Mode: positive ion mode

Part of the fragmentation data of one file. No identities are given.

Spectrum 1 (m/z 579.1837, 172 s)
| m/z | rel. int. |
|---|---|
| 563.2098 | 999 |
| 564.2131 | 292 |
| 565.2157 | 61 |
| 579.1837 | 153 |

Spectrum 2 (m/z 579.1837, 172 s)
| m/z | rel. int. |
|---|---|
| 59.8885 | 19 |
| 72.8923 | 21 |
| 73.0329 | 20 |
| 73.8841 | 23 |
| 96.8624 | 41 |
| 148.1342 | 20 |
| 352.2699 | 22 |
| 404.8851 | 24 |
| 579.1857 | 999 |

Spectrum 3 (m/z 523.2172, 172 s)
| m/z | rel. int. |
|---|---|
| 163.0385 | 182 |
| 170.1173 | 41 |
| 193.1585 | 33 |
| 207.1013 | 43 |
| 277.0914 | 150 |
| 294.1179 | 104 |
| 299.0734 | 82 |
| 322.1492 | 160 |
| 325.0913 | 393 |
| 326.0947 | 69 |
| 331.1534 | 94 |
| 338.0865 | 103 |
| 343.1537 | 38 |
| 427.1231 | 89 |
| 439.1230 | 270 |
| 440.1265 | 58 |
| 442.1340 | 140 |
| 444.1496 | 999 |
| 445.1528 | 219 |
| 446.1548 | 39 |
| 447.0890 | 31 |
| 449.1048 | 82 |
| 456.1494 | 52 |
| 461.1048 | 40 |
| 470.1647 | 63 |
| 472.1807 | 178 |
| 473.1841 | 41 |
| 484.1805 | 58 |
| 505.2065 | 42 |
| 523.2169 | 137 |

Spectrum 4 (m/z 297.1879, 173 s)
| m/z | rel. int. |
|---|---|
| 130.0858 | 110 |
| 147.0435 | 34 |
| 207.1373 | 64 |
| 280.1898 | 849 |
| 281.1932 | 153 |
| 282.2054 | 999 |
| 283.2088 | 173 |
| 297.1878 | 527 |

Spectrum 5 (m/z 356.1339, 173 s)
| m/z | rel. int. |
|---|---|
| 147.0441 | 999 |
| 148.0473 | 98 |
| 356.1339 | 245 |

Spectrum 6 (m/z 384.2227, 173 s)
| m/z | rel. int. |
|---|---|
| 50.9651 | 263 |
| 51.0305 | 221 |
| 71.9959 | 244 |
| 94.8811 | 225 |
| 96.8639 | 999 |
| 141.1279 | 339 |
| 147.0449 | 642 |
| 177.1137 | 336 |
| 223.2277 | 241 |
| 300.0618 | 338 |
| 301.2407 | 243 |
| 384.2254 | 476 |

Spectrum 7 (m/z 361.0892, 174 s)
| m/z | rel. int. |
|---|---|
| 87.1235 | 14 |
| 96.8583 | 44 |
| 96.8651 | 21 |
| 147.0441 | 54 |
| 169.0257 | 33 |
| 179.0318 | 13 |
| 187.0372 | 13 |
| 197.0424 | 18 |
| 215.0525 | 100 |
| 229.0740 | 11 |
| 233.2914 | 12 |
| 235.1506 | 11 |
| 255.2678 | 11 |
| 302.7361 | 11 |
| 323.8942 | 10 |
| 337.7639 | 10 |
| 343.0795 | 37 |
| 361.0892 | 999 |

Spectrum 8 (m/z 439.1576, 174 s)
| m/z | rel. int. |
|---|---|
| 439.1576 | 999 |

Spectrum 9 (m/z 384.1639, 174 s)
| m/z | rel. int. |
|---|---|
| 53.8193 | 80 |
| 69.1790 | 83 |
| 74.1857 | 124 |
| 80.8340 | 91 |
| 81.3861 | 88 |
| 96.8623 | 164 |
| 122.7921 | 102 |
| 145.4630 | 85 |
| 147.0445 | 999 |
| 384.1684 | 134 |

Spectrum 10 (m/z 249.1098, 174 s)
| m/z | rel. int. |
|---|---|
| 60.9364 | 40 |
| 92.0917 | 48 |
| 96.8587 | 341 |
| 96.8657 | 160 |
| 217.8284 | 53 |
| 231.8453 | 41 |
| 249.1103 | 999 |

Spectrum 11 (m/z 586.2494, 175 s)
| m/z | rel. int. |
|---|---|
| 137.0599 | 85 |
| 138.0551 | 152 |
| 140.0682 | 79 |
| 141.9588 | 107 |
| 146.0813 | 406 |
| 147.0441 | 251 |
| 150.0552 | 89 |
| 158.9615 | 87 |
| 163.0391 | 79 |
| 182.9854 | 103 |
| 191.1432 | 152 |
| 212.1184 | 150 |
| 277.0920 | 92 |
| 294.1187 | 75 |
| 299.0739 | 292 |
| 303.0500 | 315 |
| 315.0478 | 110 |
| 322.1499 | 494 |
| 323.1533 | 74 |
| 339.1077 | 189 |
| 361.1470 | 76 |
| 406.2439 | 394 |
| 407.2472 | 86 |
| 411.1996 | 116 |
| 434.2026 | 748 |
| 434.2742 | 101 |
| 435.1291 | 367 |
| 435.2061 | 153 |
| 436.1322 | 78 |
| 439.1579 | 308 |
| 449.1082 | 999 |
| 450.1117 | 222 |
| 455.1315 | 185 |
| 462.2337 | 216 |
| 465.1033 | 243 |
| 586.2496 | 389 |

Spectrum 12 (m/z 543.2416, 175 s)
| m/z | rel. int. |
|---|---|
| 85.9686 | 5 |
| 96.8637 | 9 |
| 117.0918 | 5 |
| 130.0861 | 8 |
| 335.0938 | 12 |
| 411.1988 | 54 |
| 411.2519 | 6 |
| 543.2411 | 999 |

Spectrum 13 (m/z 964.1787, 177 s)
| m/z | rel. int. |
|---|---|
| 135.0443 | 42 |
| 146.0813 | 150 |
| 163.0390 | 779 |
| 164.0424 | 75 |
| 181.0497 | 216 |
| 295.0451 | 677 |
| 296.0485 | 100 |
| 325.0920 | 77 |
| 415.1602 | 115 |
| 432.1869 | 138 |
| 460.2182 | 140 |
| 461.2215 | 38 |
| 475.0880 | 30 |
| 488.0830 | 409 |
| 489.0864 | 100 |
| 490.0967 | 45 |
| 492.1142 | 999 |
| 493.1174 | 239 |
| 494.1194 | 51 |
| 516.1142 | 104 |
| 517.1174 | 30 |
| 520.1452 | 52 |
| 964.1793 | 48 |

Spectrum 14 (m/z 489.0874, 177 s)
| m/z | rel. int. |
|---|---|
| 144.1024 | 131 |
| 163.0394 | 93 |
| 280.1917 | 30 |
| 282.2074 | 88 |
| 295.0460 | 105 |
| 296.2231 | 999 |
| 297.2263 | 182 |
| 298.2022 | 87 |
| 385.1869 | 35 |

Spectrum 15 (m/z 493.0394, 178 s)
| m/z | rel. int. |
|---|---|
| 163.0393 | 48 |
| 266.1240 | 46 |
| 294.1554 | 36 |
| 295.0456 | 57 |
| 314.1758 | 999 |
| 315.1791 | 204 |
| 488.0836 | 157 |
| 489.0870 | 40 |

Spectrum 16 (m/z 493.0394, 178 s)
| m/z | rel. int. |
|---|---|
| 62.0892 | 33 |
| 62.9101 | 29 |
| 71.9958 | 38 |
| 87.1160 | 29 |
| 96.8624 | 76 |
| 135.0441 | 40 |
| 145.0292 | 46 |
| 147.9510 | 33 |
| 163.0394 | 538 |
| 164.0426 | 316 |
| 187.0936 | 37 |
| 212.0197 | 36 |
| 296.0482 | 45 |
| 346.1531 | 41 |
| 493.0393 | 999 |

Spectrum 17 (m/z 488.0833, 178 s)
| m/z | rel. int. |
|---|---|
| 295.0454 | 930 |
| 296.0487 | 131 |
| 488.0833 | 999 |

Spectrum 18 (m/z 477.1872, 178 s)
| m/z | rel. int. |
|---|---|
| 477.1872 | 999 |

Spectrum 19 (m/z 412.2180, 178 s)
| m/z | rel. int. |
|---|---|
| 412.2180 | 999 |

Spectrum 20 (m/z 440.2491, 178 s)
| m/z | rel. int. |
|---|---|
| 85.0295 | 79 |
| 96.8589 | 560 |
| 96.8659 | 188 |
| 99.9961 | 74 |
| 190.9794 | 70 |
| 440.2501 | 999 |

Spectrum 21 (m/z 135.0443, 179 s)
| m/z | rel. int. |
|---|---|
| 135.0443 | 999 |

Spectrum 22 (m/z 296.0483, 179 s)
| m/z | rel. int. |
|---|---|
| 135.0442 | 57 |
| 146.0812 | 177 |
| 163.0389 | 999 |
| 164.0422 | 93 |
| 181.0495 | 283 |
| 296.0482 | 127 |

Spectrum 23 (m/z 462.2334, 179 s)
| m/z | rel. int. |
|---|---|
| 434.2024 | 999 |
| 462.2334 | 402 |

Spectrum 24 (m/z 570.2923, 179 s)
| m/z | rel. int. |
|---|---|
| 89.9828 | 93 |
| 96.8625 | 461 |
| 133.0659 | 208 |
| 137.0602 | 805 |
| 163.0394 | 113 |
| 163.0764 | 364 |
| 236.8165 | 90 |
| 295.1340 | 181 |
| 327.1605 | 999 |
| 345.1723 | 319 |
| 371.6741 | 84 |

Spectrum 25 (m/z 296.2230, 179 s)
| m/z | rel. int. |
|---|---|
| 296.2230 | 999 |

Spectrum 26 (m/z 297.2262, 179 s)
| m/z | rel. int. |
|---|---|
| 144.1024 | 285 |
| 163.0394 | 161 |
| 181.0501 | 45 |
| 280.1919 | 27 |
| 284.2230 | 38 |
| 295.0460 | 190 |
| 297.2262 | 999 |

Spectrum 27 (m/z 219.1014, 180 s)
| m/z | rel. int. |
|---|---|
| 219.1014 | 999 |

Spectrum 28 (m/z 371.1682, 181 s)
| m/z | rel. int. |
|---|---|
| 96.8592 | 20 |
| 133.1016 | 18 |
| 173.1325 | 7 |
| 191.1434 | 11 |
| 213.2269 | 6 |
| 371.1689 | 999 |

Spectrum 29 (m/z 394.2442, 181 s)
| m/z | rel. int. |
|---|---|
| 135.1170 | 59 |
| 140.0683 | 33 |
| 141.9588 | 66 |
| 158.9615 | 51 |
| 163.0389 | 290 |
| 181.0497 | 51 |
| 182.9853 | 50 |
| 187.1329 | 58 |
| 193.1589 | 45 |
| 207.1382 | 45 |
| 211.1694 | 63 |
| 219.1016 | 45 |
| 277.0920 | 123 |
| 287.0552 | 141 |
| 294.1185 | 90 |
| 299.0739 | 352 |
| 300.0774 | 40 |
| 315.0478 | 86 |
| 322.1499 | 447 |
| 323.1533 | 62 |
| 325.0920 | 999 |
| 326.0953 | 162 |
| 350.2176 | 43 |
| 355.1730 | 86 |
| 359.1702 | 62 |
| 360.1500 | 32 |
| 366.2126 | 155 |
| 371.1680 | 390 |
| 372.1713 | 67 |
| 378.2489 | 61 |
| 387.1424 | 44 |
| 391.2328 | 54 |
| 394.2439 | 238 |

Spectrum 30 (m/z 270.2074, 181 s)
| m/z | rel. int. |
|---|---|
| 127.0395 | 37 |
| 130.0868 | 212 |
| 135.0448 | 33 |
| 141.9592 | 47 |
| 144.1024 | 999 |
| 145.1058 | 67 |
| 163.0395 | 399 |
| 164.0429 | 37 |
| 181.0501 | 86 |
| 182.9858 | 39 |
| 191.1436 | 37 |
| 219.1023 | 170 |
| 220.1062 | 33 |
| 225.1494 | 31 |
| 252.0876 | 130 |
| 270.2074 | 115 |

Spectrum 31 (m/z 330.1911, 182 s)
| m/z | rel. int. |
|---|---|
| 96.8580 | 999 |
| 96.8642 | 756 |
| 128.8750 | 501 |
| 162.1778 | 445 |
| 205.2399 | 490 |
| 269.0450 | 564 |
| 325.0374 | 604 |

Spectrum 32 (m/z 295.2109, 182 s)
| m/z | rel. int. |
|---|---|
| 130.0868 | 32 |
| 141.9592 | 29 |
| 144.1024 | 289 |
| 163.0395 | 137 |
| 163.1124 | 29 |
| 181.0502 | 32 |
| 181.1230 | 285 |
| 182.1263 | 36 |
| 207.1387 | 31 |
| 225.1494 | 32 |
| 280.1919 | 99 |
| 282.2075 | 486 |
| 283.2110 | 74 |
| 284.2235 | 155 |
| 295.2109 | 999 |

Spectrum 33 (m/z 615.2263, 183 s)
| m/z | rel. int. |
|---|---|
| 77.0587 | 120 |
| 94.8907 | 101 |
| 96.0565 | 111 |
| 96.8625 | 895 |
| 203.0522 | 280 |
| 291.1205 | 288 |
| 306.0700 | 116 |
| 453.1707 | 567 |
| 615.2234 | 999 |

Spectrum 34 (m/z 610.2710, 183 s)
| m/z | rel. int. |
|---|---|
| 610.2710 | 999 |

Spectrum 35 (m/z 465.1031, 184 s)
| m/z | rel. int. |
|---|---|
| 303.0497 | 146 |
| 465.1031 | 999 |

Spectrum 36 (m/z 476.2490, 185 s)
| m/z | rel. int. |
|---|---|
| 301.0343 | 36 |
| 303.0497 | 142 |
| 448.2180 | 248 |
| 449.2213 | 57 |
| 465.1031 | 999 |
| 466.1062 | 231 |
| 467.1081 | 46 |

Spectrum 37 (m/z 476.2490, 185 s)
| m/z | rel. int. |
|---|---|
| 66.0129 | 241 |
| 67.0864 | 230 |
| 96.8586 | 999 |
| 96.8654 | 550 |
| 102.9286 | 224 |
| 112.8544 | 227 |
| 163.0389 | 223 |
| 340.1830 | 256 |
| 406.8045 | 240 |
| 476.2542 | 750 |

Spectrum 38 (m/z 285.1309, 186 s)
| m/z | rel. int. |
|---|---|
| 87.1099 | 27 |
| 96.8575 | 68 |
| 96.8643 | 159 |
| 285.1321 | 999 |

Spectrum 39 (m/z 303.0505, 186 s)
| m/z | rel. int. |
|---|---|
| 303.0505 | 999 |

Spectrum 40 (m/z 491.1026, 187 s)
| m/z | rel. int. |
|---|---|
| 130.0869 | 34 |
| 135.0446 | 41 |
| 146.0817 | 353 |
| 163.0394 | 635 |
| 164.0427 | 55 |
| 181.0501 | 85 |
| 181.1229 | 153 |
| 295.0458 | 128 |
| 303.0507 | 172 |
| 313.0563 | 134 |
| 374.1458 | 210 |
| 375.1493 | 35 |
| 402.1773 | 172 |
| 403.1806 | 32 |
| 432.1881 | 62 |
| 460.2195 | 63 |
| 465.1047 | 956 |
| 466.1079 | 218 |
| 467.1100 | 44 |
| 475.0890 | 44 |
| 479.0840 | 999 |
| 480.0872 | 232 |
| 481.0896 | 50 |
| 488.0843 | 445 |
| 489.0876 | 111 |
| 491.1032 | 179 |
